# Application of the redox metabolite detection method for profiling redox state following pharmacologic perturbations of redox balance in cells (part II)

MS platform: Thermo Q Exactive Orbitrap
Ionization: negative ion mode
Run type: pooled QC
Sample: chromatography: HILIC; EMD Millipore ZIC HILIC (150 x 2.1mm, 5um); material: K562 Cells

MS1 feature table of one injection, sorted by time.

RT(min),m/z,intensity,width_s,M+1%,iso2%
8.22,93.035,1.2e5,183,-,-
8.22,356.971,1.1e5,13,-,-
8.22,372.949,9.5e4,12,-,-
8.22,306.052,8.6e4,5,-,-
8.22,125.007,6.9e4,9,-,-
8.22,531.000,6.9e4,16,14,-
8.22,436.950,6.4e4,13,-,-
8.22,341.019,6.3e4,9,-,-
8.22,123.902,6.2e4,13,-,-
8.22,563.043,5.4e4,7,-,-
8.22,371.067,4.9e4,16,-,-
8.22,528.984,4.6e4,17,-,-
8.22,145.124,4.6e4,15,-,-
8.22,246.047,4.4e4,9,-,-
8.22,186.957,4.3e4,11,-,-
8.22,223.076,4.1e4,7,-,-
8.22,552.982,4.0e4,9,-,-
8.22,228.205,3.8e4,14,-,-
8.22,319.999,3.8e4,11,-,-
8.22,363.038,3.5e4,13,-,-
8.24,353.090,3.5e5,12,-,-
8.24,324.099,3.2e5,10,-,-
8.24,485.020,6.1e4,14,-,-
8.24,239.031,4.5e4,11,-,-
8.25,184.961,4.5e5,15,-,-
8.25,74.007,2.1e5,11,-,-
8.25,700.939,1.8e5,15,-,-
8.25,262.996,1.3e5,15,-,-
8.25,371.137,1.2e5,13,-,-
8.25,672.940,9.8e4,10,21,13
8.25,317.016,7.7e4,7,-,-
8.25,126.968,7.0e4,15,-,-
8.25,414.969,6.7e4,13,-,-
8.25,369.014,6.0e4,8,-,-
8.25,345.105,5.5e4,9,-,-
8.25,396.096,5.2e4,11,-,-
8.25,355.106,4.9e4,15,-,-
8.25,220.983,3.9e4,7,-,-
8.25,370.141,3.6e4,11,-,-
8.25,399.096,3.5e4,9,-,-
8.25,265.164,3.4e4,7,-,-
8.27,694.924,7.6e4,13,-,-
8.27,491.008,5.9e4,11,-,-
8.29,507.003,3.5e5,10,23,11
8.29,123.999,2.9e5,15,-,-
8.29,138.968,2.4e5,13,-,-
8.29,80.917,2.2e5,17,-,-
8.29,335.043,1.9e5,11,-,-
8.29,78.919,1.9e5,15,-,-
8.29,154.963,1.7e5,15,-,-
8.29,198.986,1.7e5,13,-,-
8.29,108.004,1.7e5,15,-,-
8.29,326.099,1.5e5,10,-,-
8.29,260.998,1.2e5,14,-,-
8.29,352.094,9.9e4,12,-,-
8.29,187.965,9.7e4,9,-,-
8.29,84.009,9.5e4,87,-,-
8.29,151.994,9.2e4,13,-,-
8.29,226.001,8.2e4,12,-,-
8.29,70.557,5.7e4,9,-,-
8.29,248.973,5.6e4,13,-,-
8.29,254.933,5.5e4,9,-,-
8.29,224.083,5.3e4,7,-,-
8.29,334.047,4.9e4,9,-,-
8.29,376.959,3.8e4,7,-,-
8.29,414.930,3.5e4,7,-,-
8.29,340.978,3.5e4,7,-,-
8.29,379.016,3.4e4,11,-,-
8.31,509.018,2.2e5,11,10,-
8.31,398.916,1.1e5,9,-,-
8.31,380.089,7.1e4,10,-,-
8.31,638.999,5.4e4,11,-,-
8.31,447.018,3.6e4,7,-,-
8.31,465.028,3.5e4,9,-,-
8.32,381.085,2.7e5,12,19,-
8.32,528.079,1.7e5,11,21,13
8.32,182.010,1.6e5,33,-,-
8.32,281.052,8.3e4,8,-,-
8.32,226.939,8.0e4,8,-,-
8.32,316.966,7.8e4,7,-,-
8.32,396.918,7.6e4,10,-,-
8.32,290.955,6.9e4,13,-,-
8.32,294.983,6.6e4,7,-,-
8.32,288.957,6.5e4,8,-,-
8.32,141.092,5.6e4,9,-,-
8.32,136.892,5.6e4,9,-,-
8.32,312.994,5.5e4,17,-,-
8.32,320.983,5.4e4,13,-,-
8.32,269.962,5.1e4,7,-,-
8.32,497.017,4.1e4,9,-,-
8.32,136.863,4.0e4,9,-,-
8.32,524.029,4.0e4,7,-,-
8.32,277.944,3.8e4,7,-,-
8.32,235.134,3.6e4,4,-,-
8.32,392.912,3.4e4,9,-,-
8.36,396.932,4.0e5,13,10,43
8.36,213.982,2.2e5,24,-,-
8.36,374.938,1.9e5,11,-,-
8.36,376.934,1.2e5,10,-,-
8.36,454.891,1.1e5,10,-,-
8.36,390.915,1.0e5,7,-,-
8.36,354.947,9.2e4,19,-,-
8.36,224.941,9.0e4,8,-,-
8.36,381.032,8.6e4,20,-,-
8.36,265.993,5.5e4,13,-,-
8.36,271.023,5.3e4,7,-,-
8.36,234.158,4.8e4,9,-,-
8.36,448.873,4.8e4,7,-,-
8.36,245.125,4.4e4,9,-,-
8.36,508.829,4.3e4,7,-,-
8.36,291.036,4.3e4,7,-,-
8.36,271.960,3.7e4,11,-,-
8.36,274.949,3.6e4,4,-,-
8.36,695.926,3.4e4,9,-,-
8.40,161.009,4.7e5,20,-,-
8.40,134.895,2.3e5,22,-,-
8.40,145.019,1.9e5,11,-,-
8.40,248.054,1.7e5,15,-,-
8.40,247.004,1.7e5,13,-,-
8.40,328.169,1.6e5,10,-,-
8.40,166.044,1.5e5,11,-,-
8.40,226.982,1.2e5,8,-,-
8.40,456.888,8.6e4,10,-,-
8.40,550.060,8.0e4,21,-,-
8.40,285.046,7.6e4,9,-,-
8.40,239.004,6.6e4,6,-,-
8.40,220.147,6.1e4,6,-,-
8.40,229.012,5.9e4,6,-,-
8.40,265.148,5.0e4,11,-,-
8.40,342.981,4.3e4,15,-,-
8.40,287.972,4.2e4,6,-,-
8.40,593.942,4.1e4,9,-,-
8.40,329.153,4.0e4,9,-,-
8.40,290.991,3.9e4,7,-,-
8.40,269.249,3.8e4,6,-,-
8.40,277.145,3.5e4,6,-,-
8.42,222.992,5.6e4,11,-,-
8.43,170.833,4.5e5,9,-,-
8.43,132.886,4.2e5,11,-,-
8.43,146.867,3.6e5,11,-,-
8.43,144.006,2.9e5,11,-,-
8.43,214.997,2.2e5,13,-,-
8.43,124.988,2.1e5,11,-,-
8.43,270.798,1.9e5,8,-,-
8.43,90.028,1.1e5,43,-,-
8.43,266.804,1.1e5,7,-,-
8.43,210.843,9.9e4,13,-,-
8.43,114.031,9.9e4,11,-,-
8.43,193.024,8.7e4,26,-,-
8.43,432.896,8.4e4,10,-,-
8.43,326.760,8.2e4,6,-,-
8.43,330.166,6.6e4,9,-,-
8.43,434.893,5.9e4,11,-,-
8.43,232.925,5.2e4,6,-,-
8.43,242.104,4.7e4,6,-,-
8.43,288.909,4.4e4,6,-,-
8.43,330.920,4.0e4,6,-,-
8.43,320.092,4.0e4,4,-,-
8.43,492.852,3.8e4,9,-,-
8.43,248.804,3.6e4,4,-,-
8.45,275.054,4.5e5,11,10,-
8.45,290.089,2.4e5,9,6,-
8.45,246.020,1.7e5,6,-,-
8.45,262.784,8.8e4,9,-,-
8.45,286.912,8.1e4,7,-,-
8.45,546.958,7.3e4,14,21,-
8.45,242.007,5.7e4,6,-,-
8.45,421.930,4.0e4,9,-,-
8.47,83.014,3.6e5,41,-,-
8.47,150.887,2.3e5,13,-,-
8.47,182.988,1.9e5,15,-,-
8.47,326.065,1.9e5,5,-,-
8.47,152.884,1.9e5,13,-,-
8.47,96.922,1.5e5,13,-,-
8.47,268.801,1.5e5,10,-,-
8.47,127.004,1.4e5,13,-,-
8.47,283.030,1.3e5,6,-,-
8.47,319.007,1.2e5,6,-,-
8.47,283.959,1.1e5,6,-,-
8.47,228.982,1.0e5,15,-,-
8.47,148.864,9.8e4,9,-,-
8.47,152.872,9.5e4,11,-,-
8.47,110.926,8.8e4,9,-,-
8.47,260.980,8.7e4,9,-,-
8.47,145.003,8.6e4,11,-,-
8.47,285.956,8.5e4,6,-,-
8.47,145.051,7.9e4,52,-,-
8.47,239.077,7.7e4,12,-,-
8.47,196.065,7.3e4,13,-,-
8.47,264.781,7.2e4,6,-,-
8.47,116.072,6.8e4,43,-,-
8.47,126.904,6.0e4,15,-,-
8.47,328.757,5.0e4,10,-,-
8.47,294.994,5.0e4,13,-,-
8.47,346.892,4.8e4,6,-,-
8.47,282.033,3.9e4,6,-,-
8.47,329.173,3.8e4,6,-,-
8.47,284.268,3.7e4,6,-,-
8.47,426.938,3.7e4,6,-,-
8.47,304.766,3.6e4,6,-,-
8.47,260.787,3.5e4,6,-,-
8.51,168.836,4.6e5,15,-,-
8.51,172.830,3.9e5,13,-,-
8.51,160.842,3.1e5,17,-,-
8.51,162.839,2.6e5,17,-,-
8.51,132.868,2.5e5,26,-,-
8.51,174.829,2.1e5,11,-,-
8.51,226.987,2.1e5,12,-,-
8.51,174.041,1.9e5,37,-,-
8.51,277.051,1.4e5,14,-,-
8.51,134.865,1.3e5,26,-,-
8.51,129.056,1.2e5,43,-,-
8.51,215.043,1.1e5,11,-,-
8.51,258.982,9.6e4,7,-,-
8.51,136.892,9.0e4,7,-,-
8.51,229.977,7.2e4,8,-,-
8.51,187.098,7.0e4,17,-,-
8.51,246.807,6.5e4,7,-,-
8.51,226.977,4.5e4,6,-,-
8.51,363.972,4.1e4,7,-,-
8.51,291.037,3.6e4,5,-,-
8.51,361.008,3.4e4,4,-,-
8.51,277.058,3.4e4,7,-,-
8.52,369.122,6.6e4,18,32,-
8.54,197.808,3.8e5,24,-,-
8.54,195.811,2.9e5,24,-,-
8.54,199.805,2.2e5,13,-,-
8.54,319.031,5.6e4,8,-,-
8.54,304.016,5.2e4,15,-,-
8.54,185.082,4.8e4,11,-,-
8.54,221.119,4.7e4,9,-,-
8.54,286.003,4.6e4,11,-,-
8.54,173.082,3.9e4,11,-,-
8.54,306.013,3.8e4,11,-,-
8.54,248.973,3.8e4,7,-,-
8.56,227.951,4.6e4,4,-,-
8.56,247.995,4.4e4,9,-,-
8.58,134.047,9.4e4,17,-,-
8.58,116.973,7.3e4,9,-,-
8.58,156.968,6.1e4,9,-,-
8.58,295.056,5.6e4,5,-,-
8.58,136.863,5.2e4,11,-,-
8.58,98.025,4.7e4,13,-,-
8.58,248.979,4.0e4,12,-,-
8.58,255.822,3.8e4,7,-,-
8.61,176.010,1.7e5,9,-,-
8.61,84.009,1.5e5,43,-,-
8.61,215.044,1.4e5,11,-,-
8.61,215.025,1.2e5,11,-,-
8.61,293.011,1.2e5,8,-,-
8.61,177.092,1.0e5,37,-,-
8.61,223.997,1.0e5,14,-,-
8.61,279.233,7.8e4,4,-,-
8.61,127.999,7.8e4,13,-,-
8.61,200.042,7.3e4,9,-,-
8.61,295.007,6.5e4,6,-,-
8.61,257.982,4.9e4,24,-,-
8.61,164.028,4.9e4,15,-,-
8.61,233.044,4.4e4,11,-,-
8.61,366.058,4.2e4,9,-,-
8.61,306.101,4.1e4,9,-,-
8.61,397.080,3.8e4,13,-,-
8.61,228.205,3.7e4,9,-,-
8.63,305.052,8.7e4,15,-,-
8.63,411.013,6.9e4,9,-,-
8.65,74.025,1.5e5,15,-,-
8.65,199.000,1.2e5,37,-,-
8.65,228.064,1.1e5,14,-,-
8.65,212.021,1.1e5,11,-,-
8.65,144.111,9.0e4,32,-,-
8.65,220.147,5.1e4,15,-,-
8.65,375.155,4.1e4,9,-,-
8.65,307.067,3.6e4,4,-,-
8.65,225.994,3.6e4,12,-,-
8.69,323.080,1.8e5,33,16,-
8.69,271.103,8.5e4,9,-,-
8.69,194.050,8.0e4,9,-,-
8.69,448.123,5.7e4,12,-,-
8.69,123.062,5.3e4,9,-,-
8.69,114.020,5.3e4,17,-,-
8.69,265.148,5.1e4,8,-,-
8.69,157.051,4.9e4,11,-,-
8.69,224.083,4.8e4,12,-,-
8.69,386.123,4.6e4,10,-,-
8.69,322.083,4.5e4,15,-,-
8.69,127.077,3.5e4,17,-,-
8.69,227.129,3.4e4,6,-,-
8.72,310.078,2.3e5,12,-,-
8.72,328.117,2.2e5,13,-,-
8.72,211.002,1.6e5,17,-,-
8.72,288.120,1.5e5,11,24,-
8.72,346.090,1.4e5,14,-,-
8.72,192.989,1.3e5,15,-,-
8.72,190.018,1.3e5,13,-,-
8.72,436.163,1.3e5,15,20,-
8.72,411.166,1.0e5,11,-,-
8.72,316.117,1.0e5,13,-,-
8.72,74.994,8.8e4,24,-,-
8.72,185.155,8.6e4,32,-,-
8.72,155.059,7.1e4,24,-,-
8.72,445.124,6.7e4,11,-,-
8.72,152.996,6.4e4,11,-,-
8.72,166.039,6.1e4,9,-,-
8.72,133.087,6.1e4,13,-,-
8.72,154.088,5.5e4,13,-,-
8.72,351.074,5.0e4,27,-,-
8.72,610.160,5.0e4,11,-,-
8.72,249.109,4.8e4,12,-,-
8.72,149.097,4.8e4,15,-,-
8.72,200.174,4.2e4,9,-,-
8.72,275.013,4.0e4,6,-,-
8.72,226.018,3.5e4,6,-,-
8.74,439.149,1.1e5,13,-,-
8.74,223.029,6.2e4,17,-,-
8.74,561.183,3.4e4,9,-,-
8.76,188.021,2.9e5,19,-,-
8.76,334.126,2.7e5,19,-,-
8.76,304.079,2.7e5,12,14,-
8.76,163.074,2.5e5,24,-,-
8.76,664.120,2.4e5,13,48,11
8.76,540.218,1.5e5,10,-,-
8.76,588.176,8.1e4,12,31,-
8.76,131.059,6.8e4,9,-,-
8.76,143.072,6.8e4,32,-,-
8.76,644.270,6.6e4,6,-,-
8.76,137.036,6.5e4,24,-,-
8.76,554.213,6.0e4,11,-,-
8.76,414.172,6.0e4,11,-,-
8.76,365.053,5.2e4,12,-,-
8.76,615.196,5.1e4,16,-,-
8.76,187.061,5.1e4,15,-,-
8.76,671.290,5.0e4,11,-,-
8.76,122.025,5.0e4,17,-,-
8.76,123.902,4.9e4,15,-,-
8.76,428.110,4.5e4,9,-,-
8.76,185.118,4.3e4,11,-,-
8.76,371.020,4.2e4,11,-,-
8.76,693.271,3.7e4,9,-,-
8.76,263.041,3.4e4,4,-,-
8.76,183.103,3.4e4,11,-,-
8.78,241.072,4.0e4,11,-,-
8.79,122.033,3.9e5,32,-,-
8.79,152.044,3.1e5,13,-,-
8.79,328.079,2.7e5,13,19,-
8.79,307.114,2.1e5,16,14,-
8.79,357.068,1.8e5,11,16,-
8.79,295.885,1.8e5,18,-,-
8.79,352.094,1.7e5,12,-,-
8.79,226.049,1.7e5,11,-,-
8.79,383.101,1.4e5,10,-,-
8.79,397.117,8.1e4,7,-,-
8.79,236.005,8.0e4,4,-,-
8.79,261.132,7.9e4,7,-,-
8.79,322.078,7.6e4,9,-,-
8.79,649.307,7.1e4,8,-,-
8.79,331.555,6.7e4,13,-,-
8.79,186.020,6.3e4,11,-,-
8.79,170.043,6.2e4,13,-,-
8.79,382.105,5.3e4,6,-,-
8.79,518.235,5.1e4,6,-,-
8.79,269.249,4.1e4,9,-,-
8.79,346.128,4.0e4,11,-,-
8.79,241.092,4.0e4,6,-,-
8.79,321.105,3.8e4,6,-,-
8.79,329.121,3.7e4,6,-,-
8.79,302.101,3.4e4,11,-,-
8.79,299.881,3.3e4,9,-,-
8.81,397.090,1.4e5,10,-,-
8.81,341.073,7.2e4,11,-,-
8.81,238.128,5.9e4,32,-,-
8.83,168.013,3.1e5,15,-,-
8.83,224.065,2.1e5,18,-,-
8.83,304.068,1.6e5,9,4,-
8.83,297.883,1.3e5,22,-,-
8.83,341.151,1.2e5,16,-,-
8.83,261.150,9.9e4,37,-,-
8.83,324.058,9.1e4,12,-,-
8.83,172.143,6.0e4,13,-,-
8.83,185.082,5.9e4,13,-,-
8.83,299.088,4.8e4,12,-,-
8.83,387.155,4.5e4,9,-,-
8.83,430.150,4.2e4,9,-,-
8.83,335.130,4.0e4,13,-,-
8.83,226.018,3.5e4,22,-,-
8.83,414.148,3.3e4,6,-,-
8.85,414.160,5.7e4,11,-,-
8.87,293.036,2.3e5,10,-,-
8.87,255.992,1.6e5,6,-,-
8.87,211.083,1.0e5,11,-,-
8.87,212.003,8.7e4,17,-,-
8.87,328.015,4.5e4,4,-,-
8.87,247.059,4.5e4,11,-,-
8.87,270.071,4.5e4,13,-,-
8.87,426.969,4.5e4,6,-,-
8.87,280.207,4.1e4,6,-,-
8.88,314.001,1.0e5,15,-,-
8.90,347.026,3.0e5,19,-,-
8.90,212.065,2.4e5,19,-,-
8.90,74.994,1.1e5,15,-,-
8.90,212.054,7.7e4,9,-,-
